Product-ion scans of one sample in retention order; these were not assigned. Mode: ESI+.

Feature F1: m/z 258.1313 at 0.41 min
m=171.0627 i=100;
m=258.1311 i=56;
m=155.0677 i=31;
m=216.9507 i=27;
m=234.9612 i=19;
m=84.9598 i=12

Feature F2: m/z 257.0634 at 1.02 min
m=257.0634 i=100;
m=140.0683 i=55;
m=143.9567 i=25;
m=161.9670 i=12;
m=155.0317 i=10;
m=239.0529 i=7;
m=120.9403 i=6;
m=113.9639 i=5;
m=216.0568 i=4;
m=78.9203 i=4

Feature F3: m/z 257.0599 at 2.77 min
m=211.0276 i=100;
m=140.0680 i=55;
m=229.0383 i=54;
m=234.0433 i=14;
m=169.0172 i=13;
m=187.0277 i=7;
m=151.0063 i=7;
m=193.0170 i=5

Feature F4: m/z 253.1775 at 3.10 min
m=253.1773 i=100;
m=230.0472 i=12;
m=212.0363 i=10;
m=113.9637 i=5;
m=207.0311 i=2

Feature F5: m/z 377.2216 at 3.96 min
m=377.2228 i=100;
m=360.2892 i=55;
m=332.1985 i=17;
m=96.0055 i=16;
m=360.1934 i=14;
m=306.2417 i=7;
m=308.2596 i=6;
m=293.9897 i=4;
m=195.8708 i=4;
m=370.8176 i=4

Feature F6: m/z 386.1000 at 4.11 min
m=355.0814 i=100;
m=356.0897 i=37;
m=386.1007 i=36;
m=130.0651 i=25

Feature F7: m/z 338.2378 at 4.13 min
m=338.2380 i=100;
m=130.0650 i=69

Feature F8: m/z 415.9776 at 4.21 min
m=415.9773 i=100;
m=261.0782 i=29;
m=233.0831 i=22;
m=288.0653 i=12;
m=260.0703 i=12;
m=168.0442 i=8;
m=204.0795 i=4;
m=397.9639 i=4;
m=387.9820 i=3;
m=239.7603 i=2

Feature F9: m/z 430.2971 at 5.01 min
m=430.2939 i=100;
m=133.0648 i=41;
m=158.0437 i=22;
m=251.1279 i=7;
m=90.9763 i=3;
m=263.0265 i=3;
m=328.6804 i=3;
m=226.9524 i=3

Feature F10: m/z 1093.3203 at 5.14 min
m=547.1641 i=100;
m=519.1693 i=46;
m=491.1754 i=19;
m=546.1573 i=19;
m=398.1413 i=8;
m=397.1331 i=4;
m=518.1613 i=4

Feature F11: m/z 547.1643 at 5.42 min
m=547.1628 i=100;
m=519.1694 i=80;
m=491.1745 i=41;
m=398.1402 i=18;
m=518.1614 i=9;
m=397.1331 i=7;
m=490.1637 i=4;
m=383.1153 i=4;
m=266.7893 i=3

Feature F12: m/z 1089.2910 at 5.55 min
m=545.1489 i=100;
m=489.1602 i=17;
m=544.1404 i=11;
m=517.1523 i=8;
m=528.1453 i=8;
m=516.1461 i=4

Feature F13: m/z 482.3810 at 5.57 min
m=395.3129 i=100;
m=482.3818 i=35;
m=379.3178 i=32

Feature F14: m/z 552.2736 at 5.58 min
m=552.2724 i=100;
m=479.2430 i=35;
m=537.2504 i=16;
m=431.3141 i=11;
m=435.2191 i=8;
m=140.0678 i=8;
m=451.2505 i=6;
m=449.3235 i=5;
m=534.3303 i=4;
m=534.2486 i=4

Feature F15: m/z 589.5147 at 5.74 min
m=589.5143 i=100;
m=474.4662 i=17;
m=492.4766 i=15;
m=95.0854 i=11;
m=571.5066 i=10;
m=510.4887 i=9;
m=528.4950 i=9;
m=462.4628 i=7;
m=343.6669 i=5;
m=525.7206 i=5

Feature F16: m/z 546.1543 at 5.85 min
m=546.1558 i=100;
m=518.1602 i=17;
m=517.1541 i=14;
m=490.1666 i=12;
m=425.1292 i=5;
m=489.1538 i=4;
m=529.1505 i=4;
m=486.3488 i=3;
m=342.9063 i=3;
m=215.9543 i=3

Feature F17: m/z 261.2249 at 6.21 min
m=261.2246 i=100;
m=85.1013 i=24;
m=76.0581 i=3;
m=217.0297 i=3;
m=86.9903 i=2

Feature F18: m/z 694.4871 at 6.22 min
m=573.4127 i=100;
m=140.0681 i=40;
m=694.4849 i=37;
m=591.4244 i=28;
m=607.4201 i=16;
m=577.4056 i=10;
m=336.1873 i=4;
m=635.4175 i=4;
m=377.3086 i=4;
m=193.9895 i=4

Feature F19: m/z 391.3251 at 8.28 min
m=121.0318 i=100;
m=149.0232 i=24;
m=139.0425 i=17;
m=391.3241 i=9

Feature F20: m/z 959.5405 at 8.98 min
m=639.2283 i=100;
m=607.2039 i=75;
m=589.1918 i=46;
m=444.2135 i=23;
m=681.2415 i=21;
m=621.2182 i=15;
m=563.2123 i=15;
m=576.2035 i=14;
m=649.2320 i=14;
m=579.2069 i=13

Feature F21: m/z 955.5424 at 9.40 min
m=555.1863 i=100;
m=627.2083 i=77;
m=513.1761 i=74;
m=645.2204 i=64;
m=572.1899 i=56;
m=523.1640 i=33;
m=677.2485 i=29;
m=551.1887 i=10;
m=609.1982 i=8;
m=595.1721 i=8

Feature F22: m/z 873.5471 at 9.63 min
m=595.2474 i=100;
m=535.2343 i=77;
m=563.2141 i=42;
m=873.5448 i=25;
m=519.2209 i=14;
m=594.2479 i=11;
m=462.1952 i=5;
m=308.7481 i=4

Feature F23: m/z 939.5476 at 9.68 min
m=556.1949 i=100;
m=629.2245 i=62;
m=497.1816 i=16;
m=569.1996 i=5;
m=661.2481 i=5

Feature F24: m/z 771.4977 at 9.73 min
m=771.5005 i=100;
m=495.2900 i=13;
m=195.0026 i=12;
m=493.2763 i=10;
m=95.0853 i=8;
m=517.2718 i=8;
m=85.0284 i=6;
m=91.0390 i=5;
m=577.5311 i=5;
m=81.0700 i=4

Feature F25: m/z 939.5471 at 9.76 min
m=556.1948 i=100;
m=629.2231 i=69;
m=497.1838 i=13;
m=569.2030 i=6;
m=661.2535 i=5;
m=162.9899 i=4;
m=751.7830 i=4

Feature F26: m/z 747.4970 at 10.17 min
m=747.4985 i=100;
m=497.3105 i=24;
m=660.5287 i=18;
m=491.2606 i=12;
m=499.5005 i=6;
m=182.9216 i=5

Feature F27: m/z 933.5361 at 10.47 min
m=615.2444 i=100;
m=891.5227 i=16;
m=527.2280 i=14;
m=583.2192 i=13;
m=555.2245 i=10;
m=587.2480 i=7;
m=528.2402 i=5;
m=295.1441 i=4

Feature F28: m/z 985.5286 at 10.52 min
m=573.2110 i=100;
m=627.2430 i=23;
m=605.2364 i=20;
m=925.4943 i=11;
m=677.2211 i=10;
m=387.4551 i=6;
m=225.2780 i=6;
m=107.8525 i=5;
m=237.1417 i=5;
m=85.8941 i=4

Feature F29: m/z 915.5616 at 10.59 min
m=579.2596 i=100;
m=639.2816 i=94;
m=915.5649 i=47;
m=521.2192 i=21;
m=638.2724 i=12;
m=581.2327 i=12;
m=452.8212 i=8;
m=566.2416 i=8;
m=505.2227 i=7;
m=286.7827 i=7

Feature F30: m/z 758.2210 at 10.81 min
m=299.0615 i=100;
m=359.0281 i=37;
m=167.0553 i=34;
m=91.0573 i=28;
m=239.0946 i=26;
m=225.0428 i=20;
m=344.9763 i=19;
m=149.0447 i=17;
m=429.0883 i=14;
m=355.0701 i=14

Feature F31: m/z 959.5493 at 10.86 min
m=545.2150 i=100;
m=649.2256 i=83;
m=959.5488 i=44;
m=681.2542 i=38;
m=605.2359 i=16;
m=523.2336 i=16;
m=599.2498 i=14;
m=567.2244 i=8;
m=563.2255 i=8;
m=530.1931 i=6

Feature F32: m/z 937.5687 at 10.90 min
m=617.2605 i=100;
m=529.2453 i=16;
m=557.2372 i=12;
m=585.2334 i=12;
m=895.5566 i=11;
m=297.1598 i=9;
m=589.2687 i=9;
m=544.2305 i=5

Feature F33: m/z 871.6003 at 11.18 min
m=871.6102 i=100;
m=593.2798 i=24;
m=533.2547 i=17;
m=158.1877 i=6;
m=428.8872 i=5;
m=300.1724 i=5;
m=523.7823 i=5;
m=78.9626 i=5;
m=199.1199 i=4

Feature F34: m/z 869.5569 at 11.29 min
m=533.2543 i=100;
m=593.2742 i=95;
m=869.5505 i=56;
m=592.2679 i=27;
m=459.2165 i=8;
m=95.0851 i=6;
m=461.2353 i=6;
m=549.4885 i=5;
m=403.0294 i=5

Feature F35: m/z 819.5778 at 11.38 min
m=819.5771 i=100;
m=801.5689 i=11;
m=775.5482 i=11;
m=258.7459 i=6;
m=122.0952 i=6;
m=549.2847 i=5;
m=116.0042 i=5;
m=567.0950 i=5;
m=456.7416 i=5;
m=255.2635 i=5

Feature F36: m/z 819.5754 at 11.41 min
m=819.5754 i=100;
m=801.5667 i=20;
m=775.5504 i=11;
m=549.2845 i=8;
m=740.7075 i=6;
m=220.9700 i=5;
m=96.1287 i=4

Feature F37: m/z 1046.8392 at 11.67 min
m=143.0160 i=100;
m=329.2138 i=35;
m=115.0210 i=25;
m=89.0055 i=18;
m=515.4080 i=9;
m=161.0268 i=5

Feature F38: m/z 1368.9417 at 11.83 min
m=495.2654 i=100;
m=663.4532 i=90;
m=551.3281 i=52;
m=607.3909 i=51;
m=439.2033 i=37;
m=383.1382 i=17;
m=327.0758 i=7;
m=1318.4740 i=5;
m=971.0427 i=5;
m=270.8665 i=4

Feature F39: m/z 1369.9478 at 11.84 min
m=495.2660 i=100;
m=664.4581 i=61;
m=663.4543 i=54;
m=496.2693 i=51;
m=607.3902 i=48;
m=439.2024 i=41;
m=551.3254 i=37;
m=608.3942 i=35;
m=552.3323 i=34;
m=440.2065 i=28

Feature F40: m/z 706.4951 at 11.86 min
m=495.2654 i=100;
m=607.3903 i=60;
m=551.3279 i=55;
m=439.2029 i=50;
m=663.4532 i=38;
m=383.1404 i=26;
m=327.0782 i=13

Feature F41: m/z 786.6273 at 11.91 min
m=699.5527 i=100;
m=786.6196 i=61;
m=124.0867 i=40;
m=712.5851 i=16;
m=417.2960 i=13;
m=727.5411 i=7;
m=113.0593 i=6;
m=80.0249 i=4

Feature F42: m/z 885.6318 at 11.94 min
m=885.6263 i=100;
m=551.2631 i=13;
m=610.2759 i=12;
m=607.2596 i=6;
m=737.8014 i=5;
m=611.2892 i=5;
m=763.5971 i=4;
m=340.3199 i=3;
m=477.2314 i=3

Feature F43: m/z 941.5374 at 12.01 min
m=527.2048 i=100;
m=581.2350 i=26;
m=559.2296 i=18;
m=631.2125 i=11;
m=881.5189 i=7;
m=603.2224 i=5;
m=91.8695 i=5;
m=629.4432 i=5;
m=505.2224 i=4;
m=183.7881 i=4

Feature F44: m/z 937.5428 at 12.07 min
m=585.2473 i=100;
m=526.1995 i=15;
m=527.2033 i=10;
m=937.5462 i=10;
m=661.2566 i=5

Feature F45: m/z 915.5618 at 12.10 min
m=579.2596 i=100;
m=639.2808 i=86;
m=915.5599 i=35;
m=638.2741 i=26;
m=521.2169 i=21;
m=607.2554 i=13;
m=581.2391 i=10;
m=623.2504 i=7;
m=505.2240 i=6

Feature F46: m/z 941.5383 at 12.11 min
m=527.2046 i=100;
m=581.2408 i=34;
m=559.2316 i=19;
m=881.5118 i=13;
m=941.5432 i=11;
m=859.5294 i=9;
m=631.2136 i=9;
m=663.2424 i=8;
m=603.2220 i=8;
m=386.6857 i=6

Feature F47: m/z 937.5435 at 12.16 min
m=585.2466 i=100;
m=526.1956 i=13;
m=527.2040 i=11;
m=937.5477 i=8;
m=661.2596 i=7

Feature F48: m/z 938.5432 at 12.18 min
m=601.2292 i=100;
m=586.2511 i=56;
m=585.2470 i=42;
m=525.2121 i=30;
m=555.1849 i=28;
m=527.2001 i=20;
m=513.1766 i=17;
m=526.1966 i=11;
m=628.2134 i=9;
m=879.5359 i=7

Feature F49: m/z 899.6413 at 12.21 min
m=899.6389 i=100;
m=767.5620 i=12;
m=605.2382 i=12;
m=545.2184 i=5;
m=257.1298 i=4;
m=178.0604 i=4;
m=500.8691 i=4;
m=633.1630 i=4;
m=435.1436 i=4;
m=145.0206 i=4

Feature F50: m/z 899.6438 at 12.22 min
m=899.6376 i=100;
m=767.5616 i=20;
m=605.2396 i=13;
m=545.2156 i=7;
m=242.0943 i=5;
m=146.0315 i=4;
m=80.0903 i=4;
m=78.9596 i=4

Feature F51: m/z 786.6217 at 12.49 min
m=699.5533 i=100;
m=786.6205 i=58;
m=712.5910 i=21;
m=417.2952 i=9;
m=113.0591 i=7;
m=91.8680 i=5

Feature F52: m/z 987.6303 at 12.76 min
m=551.2650 i=100;
m=610.2787 i=65;
m=611.2829 i=35;
m=479.2437 i=20;
m=535.2730 i=8;
m=905.2074 i=5;
m=444.4887 i=5;
m=262.1193 i=5;
m=358.2695 i=5

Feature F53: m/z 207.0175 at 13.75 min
m=115.9641 i=100;
m=133.9746 i=22;
m=184.0015 i=12;
m=165.9908 i=8;
m=116.9719 i=5;
m=156.9906 i=5;
m=165.1134 i=4

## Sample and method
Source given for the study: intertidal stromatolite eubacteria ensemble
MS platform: Q Exactive
Preparation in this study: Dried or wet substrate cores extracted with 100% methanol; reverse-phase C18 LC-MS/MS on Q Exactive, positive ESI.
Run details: time: day 2; material: stromatolite substrate core; core depth: bottom; extract: methanol (100%); setting: Lower of pool; method: C18 reverse phase, positive ESI, Q Exactive
Project: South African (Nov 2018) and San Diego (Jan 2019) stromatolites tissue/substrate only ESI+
